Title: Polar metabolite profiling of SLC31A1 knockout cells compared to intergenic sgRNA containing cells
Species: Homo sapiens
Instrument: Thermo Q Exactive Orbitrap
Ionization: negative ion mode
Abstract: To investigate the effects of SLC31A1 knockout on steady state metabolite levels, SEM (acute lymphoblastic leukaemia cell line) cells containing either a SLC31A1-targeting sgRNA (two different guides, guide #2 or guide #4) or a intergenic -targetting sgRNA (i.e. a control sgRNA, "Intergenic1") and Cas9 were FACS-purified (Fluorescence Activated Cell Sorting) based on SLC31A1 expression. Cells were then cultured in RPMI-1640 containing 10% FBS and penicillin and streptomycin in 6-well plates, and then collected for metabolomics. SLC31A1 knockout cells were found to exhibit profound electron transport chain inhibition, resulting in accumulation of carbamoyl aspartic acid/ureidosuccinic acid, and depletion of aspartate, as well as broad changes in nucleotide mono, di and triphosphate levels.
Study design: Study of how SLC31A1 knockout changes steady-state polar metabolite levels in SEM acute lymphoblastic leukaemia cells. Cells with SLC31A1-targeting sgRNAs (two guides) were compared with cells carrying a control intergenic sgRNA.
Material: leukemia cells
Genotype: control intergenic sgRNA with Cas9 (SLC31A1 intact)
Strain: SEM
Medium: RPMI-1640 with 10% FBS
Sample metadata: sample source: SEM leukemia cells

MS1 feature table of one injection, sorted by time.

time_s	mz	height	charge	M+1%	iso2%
450	331.067	1.6e6	1	13	-
450	245.078	7.1e5	-	-	-
450	299.041	6.6e5	-	-	-
450	113.024	5.5e5	-	-	-
450	459.905	4.4e5	-	-	-
450	262.057	2.6e5	-	-	-
450	195.030	2.6e5	-	-	-
450	290.052	2.3e5	-	-	-
450	172.958	2.3e5	-	-	-
450	135.986	1.8e5	-	-	-
451	247.046	1.8e6	1	11	50
451	291.036	1.7e6	1	10	-
451	349.078	1.4e6	1	18	13
451	166.054	1.1e6	-	-	-
451	143.035	5.8e5	-	-	-
451	133.014	5.3e5	-	-	-
451	95.980	4.6e5	-	-	-
451	160.025	3.4e5	-	-	-
451	345.047	3.2e5	-	-	-
451	454.009	2.6e5	-	-	-
451	151.061	2.3e5	-	-	-
451	109.029	1.8e5	-	-	-
451	251.077	1.8e5	-	-	-
451	315.036	1.8e5	-	-	-
451	388.089	1.7e5	-	-	-
452	275.041	2.3e6	1	23	96
452	125.024	1.3e6	-	-	-
452	155.035	6.0e5	-	-	-
452	222.062	4.5e5	-	-	-
452	80.965	4.4e5	-	-	-
452	181.014	3.4e5	-	-	-
452	435.078	3.2e5	-	-	-
452	261.025	3.2e5	-	-	-
452	97.029	1.9e5	-	-	-
452	320.070	1.8e5	-	-	-
452	176.057	1.8e5	-	-	-
453	288.072	1.3e6	1	12	-
453	237.062	9.4e5	-	-	-
453	228.063	4.2e5	-	-	-
453	323.079	3.7e5	-	-	-
453	198.004	2.5e5	-	-	-
453	345.064	2.5e5	-	-	-
453	293.069	2.5e5	-	-	-
453	285.025	2.4e5	-	-	-
453	163.113	2.3e5	-	-	-
453	263.058	2.2e5	-	-	-
453	203.037	2.2e5	-	-	-
454	188.025	6.2e5	-	-	-
454	301.037	5.2e5	-	-	-
454	275.021	4.8e5	-	-	-
454	321.064	4.0e5	-	-	-
454	311.008	3.8e5	-	-	-
454	375.074	3.2e5	-	-	-
454	249.025	2.7e5	-	-	-
454	278.999	1.7e5	-	-	-
455	180.067	1.1e6	1	17	-
455	291.053	6.5e5	-	-	-
455	208.993	5.1e5	-	-	-
455	306.063	2.8e5	-	-	-
455	449.074	2.0e5	-	-	-
457	183.041	2.0e5	-	-	-
458	185.057	9.9e5	-	-	-
458	164.986	2.5e5	-	-	-
458	230.067	1.7e5	-	-	-
459	190.094	1.9e6	-	-	-
459	261.072	7.0e5	-	-	-
460	218.947	7.8e5	-	-	-
461	343.014	1.2e6	-	-	-
461	399.024	5.1e5	-	-	-
462	215.067	6.0e5	-	-	-
462	217.949	2.7e5	-	-	-
462	189.091	2.0e5	-	-	-
463	105.014	1.9e6	-	-	-
463	235.991	7.7e5	-	-	-
463	367.015	5.0e5	-	-	-
463	423.024	3.5e5	-	-	-
463	96.977	3.4e5	-	-	-
463	169.062	2.7e5	-	-	-
465	187.072	1.4e6	-	-	-
465	211.046	1.0e6	-	-	-
465	149.045	8.0e5	-	-	-
465	127.003	3.4e5	-	-	-
465	397.008	2.6e5	-	-	-
465	232.051	2.5e5	-	-	-
466	146.975	1.9e6	-	-	-
466	105.026	1.7e6	-	-	-
466	131.015	1.4e6	-	-	-
466	105.011	1.3e6	-	-	-
466	105.050	1.1e6	-	-	-
466	233.047	1.1e6	-	-	-
466	101.004	8.6e5	-	-	-
466	318.044	4.9e5	-	-	-
466	296.062	4.4e5	-	-	-
466	88.988	2.6e5	-	-	-
467	254.001	1.7e6	-	-	-
467	105.030	8.8e5	-	-	-
467	630.966	6.2e5	-	-	-
467	401.053	6.1e5	-	-	-
467	164.986	2.8e5	-	-	-
468	219.023	1.5e6	-	-	-
468	218.025	4.7e5	-	-	-
468	188.013	4.4e5	-	-	-
468	350.975	3.4e5	-	-	-
468	218.121	2.4e5	-	-	-
468	401.040	2.4e5	-	-	-
469	213.041	2.0e6	-	-	-
469	426.035	1.9e6	1	18	-
469	305.032	1.5e6	-	-	-
469	219.119	8.8e5	-	-	-
469	353.073	5.3e5	-	-	-
469	278.998	5.1e5	-	-	-
469	218.046	4.3e5	-	-	-
469	189.052	4.2e5	-	-	-
469	130.019	3.8e5	-	-	-
469	400.036	3.7e5	-	-	-
469	304.035	3.4e5	-	-	-
470	187.025	9.0e5	-	-	-
470	616.088	4.3e5	-	-	-
470	313.023	3.3e5	-	-	-
470	121.029	3.3e5	-	-	-
470	197.977	2.8e5	-	-	-
471	296.013	5.6e5	-	-	-
471	274.037	5.1e5	-	-	-
471	312.969	4.5e5	-	-	-
471	347.043	4.3e5	-	-	-
471	351.093	2.3e5	-	-	-
473	297.009	2.0e6	-	-	-
473	292.067	1.8e6	-	-	-
473	191.020	1.8e6	-	-	-
473	287.041	1.7e6	1	17	-
473	100.040	6.7e5	-	-	-
473	365.073	5.9e5	-	-	-
473	208.993	4.8e5	-	-	-
473	377.053	4.6e5	-	-	-
473	495.090	3.5e5	-	-	-
473	301.037	3.4e5	-	-	-
473	382.025	3.4e5	-	-	-
473	374.986	2.9e5	-	-	-
473	390.048	2.7e5	-	-	-
473	214.044	1.9e5	-	-	-
474	305.052	2.0e6	-	-	-
474	233.030	1.6e6	-	-	-
474	232.063	1.3e6	1	19	-
474	320.043	1.2e6	-	-	-
474	269.030	1.1e6	-	-	-
474	251.041	7.7e5	-	-	-
474	485.126	7.0e5	1	22	-
474	303.072	6.7e5	-	-	-
474	200.037	5.8e5	-	-	-
474	390.104	4.5e5	-	-	-
474	419.035	4.4e5	-	-	-
474	319.047	3.9e5	-	-	-
474	389.053	3.4e5	-	-	-
474	340.034	3.3e5	-	-	-
474	138.002	3.0e5	-	-	-
474	407.099	2.8e5	-	-	-
474	401.123	2.7e5	-	-	-
474	283.046	2.5e5	-	-	-
474	85.029	2.3e5	-	-	-
474	272.077	1.8e5	-	-	-
474	275.999	1.8e5	-	-	-
475	162.041	1.2e6	-	-	-
475	265.056	1.1e6	-	-	-
475	408.096	9.5e5	1	31	-
475	396.971	8.4e5	-	-	-
475	186.041	8.0e5	-	-	-
475	328.036	5.6e5	-	-	-
475	294.083	4.5e5	-	-	-
475	360.065	3.2e5	-	-	-
475	151.997	3.1e5	-	-	-
475	199.042	3.1e5	-	-	-
475	433.079	2.8e5	-	-	-
475	137.024	2.7e5	-	-	-
475	286.057	2.7e5	-	-	-
475	91.022	2.4e5	-	-	-
475	626.955	2.3e5	-	-	-
475	229.986	2.3e5	-	-	-
475	300.073	2.1e5	-	-	-
475	345.047	2.0e5	-	-	-
475	518.096	1.9e5	-	-	-
475	115.004	1.9e5	-	-	-
475	251.077	1.6e5	-	-	-
476	260.058	1.4e6	-	-	-
476	206.031	1.2e6	-	-	-
476	790.942	1.1e6	1	45	-
476	172.025	8.4e5	-	-	-
476	361.078	6.8e5	-	-	-
476	272.089	6.7e5	-	-	-
476	364.069	5.7e5	-	-	-
476	299.041	5.7e5	-	-	-
476	286.970	4.3e5	-	-	-
476	393.095	3.9e5	-	-	-
476	382.081	3.7e5	-	-	-
476	363.094	3.7e5	-	-	-
476	118.014	3.6e5	-	-	-
476	273.025	3.5e5	-	-	-
476	610.995	3.4e5	-	-	-
476	394.938	3.3e5	-	-	-
476	231.067	3.2e5	-	-	-
476	419.083	3.2e5	-	-	-
